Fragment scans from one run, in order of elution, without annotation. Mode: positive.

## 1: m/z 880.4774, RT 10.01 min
217.174 : 6 / 265.987 : 7 / 268.002 : 12 / 268.999 : 6 / 284.000 : 26
285.010 : 8 / 305.980 : 100 / 306.980 : 11 / 505.357 : 5 / 506.238 : 6
563.256 : 6 / 576.505 : 7 / 577.517 : 6 / 588.283 : 5 / 596.268 : 7
598.484 : 9 / 735.427 : 6 / 880.467 : 15

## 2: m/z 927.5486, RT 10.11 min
184.044 : 8 / 184.074 : 100 / 203.174 : 6 / 268.004 : 19 / 268.060 : 6
269.000 : 6 / 274.272 : 6 / 284.001 : 32 / 285.002 : 9 / 305.979 : 15
306.981 : 11 / 534.229 : 6 / 562.255 : 7 / 622.489 : 6 / 721.474 : 6
758.560 : 9 / 759.602 : 7 / 881.469 : 6

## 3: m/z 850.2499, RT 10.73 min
223.061 : 42 / 281.052 : 14 / 297.081 : 10 / 299.062 : 49 / 341.015 : 9
355.070 : 100 / 356.067 : 35 / 357.066 : 18 / 359.033 : 14 / 360.028 : 18
371.100 : 76 / 372.103 : 14 / 373.091 : 11 / 415.036 : 14 / 429.092 : 30
430.087 : 19 / 446.111 : 11 / 447.117 : 11

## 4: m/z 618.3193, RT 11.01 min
190.036 : 12 / 265.955 : 14 / 268.986 : 14 / 315.054 : 19 / 316.062 : 16
317.052 : 12 / 329.959 : 17 / 333.064 : 100 / 334.066 : 14 / 335.048 : 19
342.334 : 14 / 457.990 : 27 / 521.181 : 14 / 521.224 : 79 / 522.214 : 17
523.210 : 13 / 540.010 : 43

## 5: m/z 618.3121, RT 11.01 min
237.104 : 12 / 249.898 : 11 / 315.058 : 31 / 316.066 : 17 / 333.070 : 100
334.068 : 26 / 335.064 : 27 / 393.968 : 20 / 415.965 : 13 / 415.991 : 11
475.999 : 13 / 477.991 : 48 / 521.168 : 16 / 521.223 : 34 / 522.211 : 18
539.992 : 28 / 558.017 : 19 / 615.594 : 13

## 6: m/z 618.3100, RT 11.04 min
106.077 : 40 / 291.953 : 31 / 297.098 : 42 / 299.028 : 41 / 315.052 : 63
317.057 : 49 / 333.062 : 80 / 334.062 : 42 / 335.070 : 52 / 367.876 : 42
373.968 : 33 / 455.981 : 37 / 477.991 : 100 / 521.224 : 82 / 523.236 : 67
540.001 : 56 / 558.015 : 52 / 560.525 : 31

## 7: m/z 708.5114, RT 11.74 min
173.079 : 8 / 193.125 : 8 / 205.915 : 7 / 439.207 : 16 / 495.223 : 9
495.266 : 69 / 496.238 : 8 / 496.275 : 30 / 551.275 : 9 / 551.327 : 96
552.331 : 57 / 607.292 : 7 / 607.390 : 100 / 608.333 : 10 / 608.397 : 38
663.448 : 53 / 664.463 : 41 / 666.444 : 10

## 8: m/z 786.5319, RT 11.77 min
122.066 : 4 / 122.093 : 3 / 123.090 : 11 / 124.088 : 51 / 125.089 : 7
126.102 : 4 / 184.073 : 100 / 185.077 : 11 / 345.166 : 3 / 495.235 : 4
495.273 : 6 / 496.272 : 8 / 551.330 : 15 / 607.311 : 4 / 607.397 : 11
608.390 : 8 / 663.451 : 23 / 664.457 : 9

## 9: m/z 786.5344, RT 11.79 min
122.101 : 3 / 123.092 : 5 / 124.087 : 100 / 125.093 : 8 / 128.107 : 3
164.003 : 3 / 184.072 : 49 / 185.075 : 6 / 495.274 : 10 / 496.278 : 3
551.325 : 18 / 552.328 : 5 / 553.347 : 2 / 607.398 : 14 / 608.397 : 7
609.409 : 3 / 663.458 : 18 / 664.449 : 9

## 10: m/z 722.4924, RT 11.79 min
439.205 : 15 / 440.214 : 9 / 495.265 : 67 / 496.265 : 26 / 497.265 : 8
551.331 : 83 / 552.332 : 22 / 607.394 : 91 / 608.407 : 24 / 609.402 : 6
639.491 : 13 / 640.505 : 4 / 663.454 : 62 / 664.367 : 5 / 664.458 : 16
665.475 : 5 / 685.434 : 100 / 686.416 : 5

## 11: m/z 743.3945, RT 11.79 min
80.051 : 14 / 83.061 : 9 / 84.079 : 8 / 196.860 : 5 / 685.437 : 100
686.442 : 26

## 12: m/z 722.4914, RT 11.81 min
439.201 : 5 / 495.265 : 50 / 496.272 : 15 / 497.265 : 3 / 551.332 : 71
552.335 : 30 / 553.341 : 3 / 607.392 : 74 / 608.399 : 28 / 609.397 : 5
639.486 : 3 / 663.451 : 38 / 664.393 : 4 / 664.460 : 25 / 665.462 : 4
685.352 : 4 / 685.432 : 100 / 686.426 : 7

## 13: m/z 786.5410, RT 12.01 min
124.086 : 14 / 164.993 : 5 / 184.027 : 6 / 184.073 : 100 / 185.076 : 10
186.077 : 6

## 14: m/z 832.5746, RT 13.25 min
86.093 : 7 / 127.842 : 6 / 146.970 : 11 / 146.984 : 10 / 184.030 : 8
184.071 : 100 / 207.996 : 8 / 226.061 : 5 / 359.750 : 6 / 396.826 : 6
625.410 : 6 / 647.512 : 9 / 649.511 : 18 / 649.541 : 15 / 771.503 : 14
773.531 : 8 / 776.614 : 14 / 830.563 : 9

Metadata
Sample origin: Mus musculus
Acquired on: maXis
Study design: Mouse liver extracts from antibiotic-treated mice that were gavaged with bile acids (glycocholic, taurocholic and amino acid-conjugated cholic acids). The study looks at bile acid conjugates in the liver.
This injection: treatment: antibiotics and bile acid gavage; material: liver
Dataset: Antibiotic Mice Liver data
